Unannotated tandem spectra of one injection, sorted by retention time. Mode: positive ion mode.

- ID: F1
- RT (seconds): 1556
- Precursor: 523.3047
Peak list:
521.3075   80
523.3016   9999

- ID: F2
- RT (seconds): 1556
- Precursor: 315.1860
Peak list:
98.0610   7957
103.0406   9797
109.1063   7550
121.0682   2449
141.9621   1632
268.1622   6735
273.2125   5100
281.2569   8571
297.2388   4487
298.2078   9999
299.2715   7550
313.0554   2857
313.2236   8571

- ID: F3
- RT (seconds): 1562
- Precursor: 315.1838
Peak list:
89.0503   2612
90.0513   2910
103.0521   4253
121.0571   9999
255.2280   1865
270.1576   3806
271.0914   2462
274.0818   4253
297.1889   1716
298.1495   3059
299.1670   2015
300.2236   2761
313.1225   821
313.2232   2986
313.6722   1045

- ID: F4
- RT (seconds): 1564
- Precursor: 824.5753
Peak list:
121.0607   496
133.0856   434
261.2259   948
262.2179   467
303.2719   195
305.2421   783
306.2330   213
309.1932   221
334.2554   243
354.2170   283
371.2046   320
375.2410   357
383.2881   198
397.2185   198
408.0543   224
429.3188   250
430.4555   206
457.3547   195
506.2409   202
686.6009   202
790.3818   232
790.5571   228
807.5332   1445
808.5452   3147
808.8077   360
809.5651   357
811.0576   224
824.5674   9999

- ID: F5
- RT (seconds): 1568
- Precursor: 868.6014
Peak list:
106.0771   1693
120.0441   1654
124.0707   1889
135.0917   1535
207.1447   1811
256.2537   1693
261.2146   5590
262.2201   5746
283.1669   2126
305.2518   3581
306.3516   1732
307.2278   1811
327.2076   3386
345.1307   1535
349.2654   1654
375.2643   2243
398.2563   1969
406.1713   1496
419.2865   2717
421.0682   1614
433.2096   1417
475.2304   1614
480.3028   1575
553.2587   1496
728.1403   1417
852.5671   9999
853.5868   7363
854.5829   4016

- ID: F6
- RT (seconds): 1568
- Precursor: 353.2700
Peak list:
91.0409   1330
92.0328   989
99.9833   837
103.0483   2510
104.0501   1216
105.0753   1445
107.0412   2776
121.0607   9999
123.0844   1141
133.0928   1445
136.0768   912
249.1210   875
285.2317   1521
288.1843   1216
291.2509   2053
292.2347   1064
294.2579   1141
298.1319   2167
301.2822   3498
304.0840   1445
311.1374   1330
313.2208   1141
318.2448   1216
319.2987   6347
334.1662   912
336.2250   760
337.3208   723
351.2581   723

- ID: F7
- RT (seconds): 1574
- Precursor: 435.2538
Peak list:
100.1037   90
121.0368   100
286.2671   84
290.2097   173
291.2572   102
293.2188   90
305.0531   304
306.0750   116
307.1266   88
332.1772   75
353.2698   63
354.1683   67
358.3088   137
373.2249   80
374.1423   63
375.2780   65
380.6532   67
394.2241   80
399.3339   124
403.1425   69
408.3043   80
417.3064   96
418.3166   65
421.3791   98
431.7358   71
432.3432   98
433.2856   247
435.2494   9999

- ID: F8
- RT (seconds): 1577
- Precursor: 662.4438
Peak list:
94.0587   368
108.0718   281
142.0794   295
356.2859   565
361.2453   222
375.2390   264
452.3606   675
453.3527   248
464.3698   637
465.3908   245
482.3805   9999
483.3841   3047
484.3909   624
500.3872   314
502.4055   310
523.4710   515
524.4611   218
643.4406   213
644.4536   231
645.4332   371
646.4591   226
660.4749   390
662.4461   1096

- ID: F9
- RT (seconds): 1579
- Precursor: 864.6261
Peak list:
121.0639   1239
133.0863   1268
259.2290   1239
285.2319   1504
287.2285   1268
303.2375   1622
331.2156   1504
375.2711   1357
377.2470   1681
421.3391   1297
441.2511   1622
463.3441   9999
464.3560   3303
465.3723   1828
474.2730   1387
476.2914   1268
477.1416   1239
528.3510   1210
535.2638   1416
539.7603   1268
558.2511   4484
579.2558   1268
703.5128   1268
711.4178   1888
815.8770   1239
848.5924   2242
851.5620   7314
852.5958   1268

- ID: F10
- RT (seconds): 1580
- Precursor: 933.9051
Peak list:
91.0501   978
281.1023   6528
284.2242   1100
299.1055   1565
331.2289   1760
357.2330   1125
367.1345   9999
368.1284   1589
375.2653   1589
385.1316   2225
453.1651   9047
454.1536   1711
455.1817   1418
464.3600   1222
472.1626   1149
518.8665   1125
532.3429   1100
539.2184   4033
540.2026   2788
547.4398   1027
625.2506   2274
626.0384   1076
626.2692   1296
627.3055   1711
711.2593   2788
713.2913   1638
756.5504   1125
815.3681   1002

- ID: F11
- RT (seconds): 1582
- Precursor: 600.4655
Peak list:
103.0447   398
109.1015   392
133.0807   1151
277.2054   732
279.1303   387
287.2286   371
291.2314   1977
293.1701   926
301.2593   419
305.2325   419
307.2672   361
309.1985   523
327.1896   612
332.2366   617
335.2632   387
397.2435   586
403.2419   549
415.2583   9999
416.2622   2265
443.2565   1088
447.2510   706
448.2870   534
569.4196   644
583.4294   649
585.3979   1251
587.4190   2710
597.4208   408
600.4611   3349

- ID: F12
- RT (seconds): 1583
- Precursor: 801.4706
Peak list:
109.0948   295
139.1121   353
255.0937   336
296.1937   353
297.1198   369
309.0390   402
321.2272   533
347.2369   312
349.1648   320
353.3663   361
393.2700   336
395.3456   328
397.3019   345
449.3277   525
456.3445   550
462.5003   320
467.2650   427
515.3229   320
517.2510   328
547.5078   328
570.3495   336
613.4451   336
652.4344   328
685.5185   328
768.5052   394
784.4907   328
786.2822   369
801.4792   9999

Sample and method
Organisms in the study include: Salinispora, Pseudomonas stutzeri, Pseudomonas plecoglossicida, Bacillus velezensis
Acquired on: micrOTOF-Q II
Preparation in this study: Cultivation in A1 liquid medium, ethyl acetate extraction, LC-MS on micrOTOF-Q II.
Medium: A1 liquid medium
Material: culture extract
Extract: ethyl acetate
Title: Dataset Creation from GNPS Molcular Networking - LOTE03
